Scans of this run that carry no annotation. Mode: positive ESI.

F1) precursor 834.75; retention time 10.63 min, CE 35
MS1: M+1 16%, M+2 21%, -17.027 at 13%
275.118	4
394.821	5
410.674	7
462.802	6
478.665	10
530.755	18
546.695	34
561.597	3
562.486	9
598.625	6
614.654	43
630.603	15
648.881	3
666.533	8
682.630	64
698.586	85
750.531	100
766.611	50

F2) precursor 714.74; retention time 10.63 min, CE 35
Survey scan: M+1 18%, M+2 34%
258.810	2
274.813	6
290.993	3
410.745	28
426.830	6
469.390	7
478.727	38
546.645	17
562.646	82
578.597	54
620.534	5
630.694	100
646.483	18

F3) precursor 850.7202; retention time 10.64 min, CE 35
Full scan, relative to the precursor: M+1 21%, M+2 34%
410.763	3
426.721	3
462.727	4
478.675	10
494.734	14
546.638	16
562.704	29
578.739	3
614.612	21
630.584	38
646.512	7
682.713	16
697.975	4
698.602	68
714.490	54
766.027	7
766.633	100
782.455	31

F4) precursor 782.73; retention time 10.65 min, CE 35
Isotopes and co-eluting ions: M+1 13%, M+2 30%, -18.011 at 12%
410.832	8
462.963	2
478.733	26
494.595	36
510.542	8
546.704	20
562.611	25
614.611	13
630.612	69
646.122	7
646.725	44
698.465	100
714.596	21

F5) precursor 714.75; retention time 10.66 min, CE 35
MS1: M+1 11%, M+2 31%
290.818	2
394.665	3
410.705	7
426.703	4
462.376	4
478.760	18
494.752	34
510.556	7
546.473	6
547.123	3
562.636	98
578.361	13
630.629	100
646.605	14

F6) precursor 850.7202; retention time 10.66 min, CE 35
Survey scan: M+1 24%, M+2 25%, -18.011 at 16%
410.736	3
478.763	17
494.690	11
546.092	3
546.743	15
562.691	39
578.549	7
614.650	24
630.681	40
646.637	6
682.668	15
698.529	91
713.909	2
714.596	56
766.015	22
766.660	100
781.968	2
782.627	43

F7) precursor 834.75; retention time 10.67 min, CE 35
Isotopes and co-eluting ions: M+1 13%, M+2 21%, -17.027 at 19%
274.782	3
394.871	3
410.445	4
462.904	8
478.711	17
494.551	4
530.656	7
546.690	34
562.668	30
598.645	15
614.715	51
630.628	15
666.691	10
682.657	86
698.036	10
698.665	100
750.537	99
766.513	72

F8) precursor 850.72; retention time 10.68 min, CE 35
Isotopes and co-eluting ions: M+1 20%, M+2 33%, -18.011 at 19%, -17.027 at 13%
361.071	2
394.369	3
410.894	5
478.835	12
494.528	11
546.620	11
562.726	22
578.572	7
614.756	9
630.513	30
632.697	2
646.465	6
682.574	7
698.602	63
714.020	9
714.637	40
766.455	100
782.486	32

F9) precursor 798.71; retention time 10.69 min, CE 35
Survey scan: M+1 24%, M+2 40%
478.763	4
494.721	33
510.561	23
526.646	3
546.942	4
562.576	29
578.601	23
630.090	2
630.734	17
646.066	8
646.674	71
662.487	18
713.909	5
714.619	100
729.984	3
730.648	13

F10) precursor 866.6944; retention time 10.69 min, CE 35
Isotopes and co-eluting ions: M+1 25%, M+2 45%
410.717	3
478.677	8
494.494	8
510.746	3
546.773	4
562.594	27
578.583	11
614.886	2
630.632	32
646.572	31
698.613	21
714.478	76
730.060	4
730.682	25
781.746	5
782.453	100
798.013	8
798.619	10

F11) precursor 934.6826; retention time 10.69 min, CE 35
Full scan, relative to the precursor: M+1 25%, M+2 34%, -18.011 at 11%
426.444	5
478.754	9
494.674	13
546.467	5
562.578	9
614.843	9
630.658	21
646.426	20
662.337	4
698.587	38
713.777	4
714.613	35
766.591	41
782.455	57
797.934	4
798.625	47
850.535	100
866.414	25

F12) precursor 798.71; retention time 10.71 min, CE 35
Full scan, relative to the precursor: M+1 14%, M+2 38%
410.735	5
426.455	4
478.723	11
510.657	14
546.567	2
562.639	27
578.616	25
630.570	21
646.570	63
662.506	27
714.544	100
730.432	12

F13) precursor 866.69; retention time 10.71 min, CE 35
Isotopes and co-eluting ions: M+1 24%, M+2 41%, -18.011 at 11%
342.672	3
410.701	9
478.777	7
494.773	12
510.721	2
546.499	4
562.713	28
578.617	13
630.652	27
646.085	5
646.703	27
698.544	21
714.639	63
730.463	35
782.483	100
798.504	35

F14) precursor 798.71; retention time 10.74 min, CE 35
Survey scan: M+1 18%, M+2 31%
494.678	22
508.139	2
510.595	22
526.640	4
546.319	2
562.694	26
578.645	11
594.914	5
630.545	17
646.555	59
662.087	3
662.705	10
712.744	3
714.503	100
730.553	17

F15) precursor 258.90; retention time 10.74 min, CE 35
122.859	86
190.797	100

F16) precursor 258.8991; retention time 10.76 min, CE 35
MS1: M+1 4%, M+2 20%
122.817	90
190.913	100

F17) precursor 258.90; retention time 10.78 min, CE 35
122.885	79
174.887	3
190.819	100

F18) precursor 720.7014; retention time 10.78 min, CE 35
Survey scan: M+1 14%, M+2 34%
432.784	2
484.745	3
500.716	9
552.707	7
568.715	34
584.708	33
636.591	100
652.647	37

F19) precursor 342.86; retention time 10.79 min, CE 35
206.891	7
258.860	100
274.729	97

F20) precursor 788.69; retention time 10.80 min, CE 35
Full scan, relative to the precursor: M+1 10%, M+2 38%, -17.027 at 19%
500.656	4
552.709	7
568.700	19
584.658	7
620.647	10
636.652	49
652.514	33
702.803	4
704.551	100
720.592	38
746.603	4

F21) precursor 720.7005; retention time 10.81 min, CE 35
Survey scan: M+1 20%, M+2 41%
484.699	6
500.776	11
552.712	9
568.679	39
584.699	36
636.614	100
652.562	31
673.720	3
678.444	2

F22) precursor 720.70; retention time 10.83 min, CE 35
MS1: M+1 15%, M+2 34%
500.773	10
552.724	8
568.637	40
584.654	27
636.716	100
652.576	26
678.763	2

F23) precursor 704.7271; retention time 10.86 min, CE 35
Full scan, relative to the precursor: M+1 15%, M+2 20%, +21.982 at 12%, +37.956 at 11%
484.916	17
536.893	10
552.758	46
568.644	76
618.760	3
620.682	100
636.756	77
662.752	7
681.299	5

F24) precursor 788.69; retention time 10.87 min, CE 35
290.727	2
484.738	2
500.764	3
552.747	10
562.772	9
568.698	27
584.729	5
620.722	16
636.644	55
652.524	48
704.568	100
720.521	50
742.069	2
746.546	2

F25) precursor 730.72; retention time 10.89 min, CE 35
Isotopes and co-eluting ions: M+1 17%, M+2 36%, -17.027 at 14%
290.846	2
426.713	9
494.737	40
504.766	8
510.695	17
562.699	19
578.527	71
579.187	3
594.374	15
646.665	100
662.458	15
684.809	2

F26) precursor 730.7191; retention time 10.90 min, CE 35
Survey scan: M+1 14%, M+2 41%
290.870	2
410.811	5
426.737	4
442.784	5
494.715	51
504.545	6
510.543	3
562.589	10
578.201	20
578.824	30
594.602	8
644.927	3
646.545	100
647.197	5
662.587	17
663.364	2
683.859	14
684.782	10

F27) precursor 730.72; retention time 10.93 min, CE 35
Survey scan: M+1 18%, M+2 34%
426.445	3
494.160	2
494.766	20
504.545	4
510.709	12
551.049	2
562.751	22
578.604	53
594.637	12
600.906	2
646.614	100
662.622	22
684.530	20

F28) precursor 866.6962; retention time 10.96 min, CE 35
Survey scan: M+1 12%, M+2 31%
478.703	5
494.764	13
546.710	6
562.517	18
578.590	20
630.615	22
646.483	27
698.501	33
714.102	22
714.721	47
730.058	9
730.718	16
736.607	6
781.994	26
782.624	100
798.517	30
819.913	25
820.699	34

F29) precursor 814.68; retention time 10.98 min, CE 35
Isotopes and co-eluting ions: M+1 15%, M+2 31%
275.040	3
426.697	10
510.047	3
510.694	12
526.572	4
578.733	11
594.223	3
634.986	3
646.595	33
662.481	56
678.543	5
684.309	5
685.070	4
730.486	100
731.203	4
746.609	18
768.190	19
768.804	44

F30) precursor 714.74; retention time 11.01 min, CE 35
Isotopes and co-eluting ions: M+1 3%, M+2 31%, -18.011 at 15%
478.677	11
488.942	5
511.114	3
516.819	3
562.620	29
576.258	4
578.201	23
584.026	3
584.958	4
590.996	4
601.229	3
630.103	12
630.904	43
646.810	51
667.970	49
668.726	100
669.497	3

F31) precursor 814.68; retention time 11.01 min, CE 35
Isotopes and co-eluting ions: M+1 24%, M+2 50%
494.751	7
510.601	17
526.942	3
562.624	5
578.661	25
594.507	3
646.603	24
662.523	42
677.053	2
678.463	7
684.756	17
730.554	100
746.464	19
767.984	7
768.700	50
791.589	2

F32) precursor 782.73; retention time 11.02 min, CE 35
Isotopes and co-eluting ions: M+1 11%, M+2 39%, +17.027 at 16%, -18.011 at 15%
478.655	13
494.744	20
546.646	9
556.805	5
562.739	24
603.154	6
614.577	9
630.533	53
646.593	37
652.178	5
652.931	7
668.976	5
698.583	100
713.836	8
714.713	34
735.227	5
736.052	37
736.767	60

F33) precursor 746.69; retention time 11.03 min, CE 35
426.397	2
427.018	3
494.767	9
510.192	4
510.812	30
526.731	15
578.690	21
594.717	30
610.729	4
616.787	9
662.725	100
678.675	14
700.653	59
723.839	2

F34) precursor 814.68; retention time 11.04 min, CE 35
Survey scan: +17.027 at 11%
426.682	6
494.775	8
510.777	12
526.579	4
562.728	5
578.524	24
588.814	5
646.695	21
661.911	9
662.727	46
678.759	7
684.762	16
729.943	11
730.696	100
746.569	18
768.047	15
768.841	35
791.162	4

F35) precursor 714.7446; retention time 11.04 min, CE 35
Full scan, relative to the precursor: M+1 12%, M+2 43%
410.398	4
478.809	59
494.729	23
510.989	7
546.784	9
562.065	16
562.689	75
563.292	3
578.630	79
584.762	23
600.405	3
606.949	3
630.601	100
646.638	28
667.879	39
668.725	88
669.355	6
691.648	4

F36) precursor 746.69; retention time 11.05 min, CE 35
426.671	2
510.603	26
520.625	2
526.771	7
578.482	19
579.089	6
594.094	2
594.741	21
610.660	5
616.782	6
662.619	100
678.652	8
700.699	31

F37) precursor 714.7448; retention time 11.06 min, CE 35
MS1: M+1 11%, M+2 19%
474.731	12
478.671	14
494.693	18
510.836	4
534.091	8
546.530	3
552.910	14
562.218	19
563.021	25
578.191	14
578.950	18
585.005	4
594.246	5
629.806	5
630.603	92
646.665	37
667.951	62
668.774	100

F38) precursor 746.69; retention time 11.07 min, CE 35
426.359	3
494.550	7
510.101	2
510.753	31
526.732	7
578.547	32
580.123	4
594.613	49
610.157	4
616.933	7
662.010	10
662.729	100
678.556	4
700.680	40
703.909	2
723.286	5

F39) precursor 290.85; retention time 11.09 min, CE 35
206.767	100

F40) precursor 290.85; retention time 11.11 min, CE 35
103.879	2
158.864	30
201.122	5
273.017	100

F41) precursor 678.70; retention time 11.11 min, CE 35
336.177	17
380.111	13
442.668	20
457.042	9
498.009	9
510.816	55
516.451	10
526.586	78
540.234	50
558.231	58
582.219	10
594.651	100
599.892	7
610.689	19
618.834	12
632.000	18
632.949	14
660.080	8

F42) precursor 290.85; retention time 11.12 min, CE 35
122.837	2
206.759	100

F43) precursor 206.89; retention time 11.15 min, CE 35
122.813	100

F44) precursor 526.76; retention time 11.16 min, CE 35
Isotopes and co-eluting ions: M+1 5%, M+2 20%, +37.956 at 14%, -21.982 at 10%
290.903	10
347.295	19
352.880	4
359.193	2
365.195	3
375.112	21
428.453	2
440.296	3
442.200	39
442.811	100
465.154	2
467.211	5
470.963	4
480.976	6

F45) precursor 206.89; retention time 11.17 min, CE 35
122.803	100

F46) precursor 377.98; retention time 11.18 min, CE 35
156.902	7
174.917	100
276.864	17
293.089	3
294.035	7
342.066	5
359.996	90

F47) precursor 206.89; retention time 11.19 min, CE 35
122.876	100

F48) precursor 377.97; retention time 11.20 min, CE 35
156.923	5
174.879	100
277.007	10
293.940	6
342.113	5
360.037	71

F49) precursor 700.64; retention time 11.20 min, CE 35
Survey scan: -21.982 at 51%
359.273	10
362.139	23
378.092	26
444.004	13
479.428	35
480.057	100
532.544	9
539.075	11
603.080	13
609.057	11
616.500	50
640.283	17
652.411	25
654.664	45
658.656	49
660.683	22
677.560	67
682.671	76

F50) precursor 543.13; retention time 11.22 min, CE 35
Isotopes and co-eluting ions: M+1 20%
290.290	2
368.842	84
374.867	20
381.220	4
420.945	4
450.773	11
456.948	4
458.782	100
474.853	7
475.873	7
477.890	3
486.964	34
488.106	4
496.885	3
524.844	25

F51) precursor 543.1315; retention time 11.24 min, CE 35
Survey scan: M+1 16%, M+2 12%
218.880	20
368.936	59
381.188	15
432.861	28
445.456	17
450.839	9
458.672	100
459.938	8
486.690	9
496.915	20
508.369	21
524.946	58

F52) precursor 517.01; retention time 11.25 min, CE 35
174.897	46
381.100	100
470.866	5
499.025	3

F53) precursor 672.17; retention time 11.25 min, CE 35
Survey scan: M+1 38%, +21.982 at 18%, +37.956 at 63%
314.896	3
330.134	18
381.156	100
432.790	2
450.908	19
492.171	3
573.823	2
612.412	2
628.367	8
653.983	24
654.816	3

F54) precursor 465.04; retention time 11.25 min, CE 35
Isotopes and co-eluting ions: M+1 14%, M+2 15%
367.077	3
381.224	100
419.029	49

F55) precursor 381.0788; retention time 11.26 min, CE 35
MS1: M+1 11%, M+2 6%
297.050	47
357.324	100

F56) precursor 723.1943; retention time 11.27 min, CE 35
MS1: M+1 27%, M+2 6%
378.983	3
379.985	15
381.226	100
625.089	5
631.246	2
661.812	3
676.753	5
705.187	3

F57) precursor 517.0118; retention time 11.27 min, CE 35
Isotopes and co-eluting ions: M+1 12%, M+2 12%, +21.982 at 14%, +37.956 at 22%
174.887	37
381.223	100

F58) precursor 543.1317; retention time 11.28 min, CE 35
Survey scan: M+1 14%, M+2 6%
321.139	27
368.972	62
483.040	100
525.274	19

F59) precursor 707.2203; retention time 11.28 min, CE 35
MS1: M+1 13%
365.160	100

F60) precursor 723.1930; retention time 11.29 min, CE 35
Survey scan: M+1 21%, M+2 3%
381.190	100

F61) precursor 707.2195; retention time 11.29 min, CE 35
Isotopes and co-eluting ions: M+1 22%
365.158	100

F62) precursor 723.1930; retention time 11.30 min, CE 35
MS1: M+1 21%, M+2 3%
381.384	100
382.359	15
545.507	2

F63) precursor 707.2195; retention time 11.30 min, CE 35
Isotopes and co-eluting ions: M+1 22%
365.112	100
366.241	57

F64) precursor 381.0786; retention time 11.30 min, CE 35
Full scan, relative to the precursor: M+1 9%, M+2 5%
322.011	100

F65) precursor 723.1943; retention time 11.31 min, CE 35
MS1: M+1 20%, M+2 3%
381.097	100

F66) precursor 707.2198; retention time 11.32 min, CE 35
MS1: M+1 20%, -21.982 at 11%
365.166	100

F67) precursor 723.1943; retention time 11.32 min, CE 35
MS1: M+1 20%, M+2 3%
381.156	100
382.055	5

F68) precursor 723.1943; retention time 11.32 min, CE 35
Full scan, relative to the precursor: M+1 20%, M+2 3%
381.416	32
382.144	40
383.153	100

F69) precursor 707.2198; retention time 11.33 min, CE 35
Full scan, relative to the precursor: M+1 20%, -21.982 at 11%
365.174	100
366.246	56

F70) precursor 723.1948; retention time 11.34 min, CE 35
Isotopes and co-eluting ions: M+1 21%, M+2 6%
381.012	100
382.168	34

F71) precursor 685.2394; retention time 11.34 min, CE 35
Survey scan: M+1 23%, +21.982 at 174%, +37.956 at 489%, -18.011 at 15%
324.727	29
341.107	4
342.720	41
385.062	12
486.056	4
487.010	45
504.922	44
615.196	4
648.825	65
666.807	100

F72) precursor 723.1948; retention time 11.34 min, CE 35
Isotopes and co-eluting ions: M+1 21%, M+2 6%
381.206	22
382.094	18
383.257	100
407.445	4
665.194	6

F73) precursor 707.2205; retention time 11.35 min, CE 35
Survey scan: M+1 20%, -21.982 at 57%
365.148	100
366.205	93
648.212	2

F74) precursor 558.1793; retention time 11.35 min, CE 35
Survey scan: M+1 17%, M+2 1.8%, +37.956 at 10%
216.140	100

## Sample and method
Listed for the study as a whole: food metagenome, blank sample
Acquired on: LTQ-FT (Thermo Fisher Scientific)
Sample: organism: food metagenome; food: Liquid milk
Dataset: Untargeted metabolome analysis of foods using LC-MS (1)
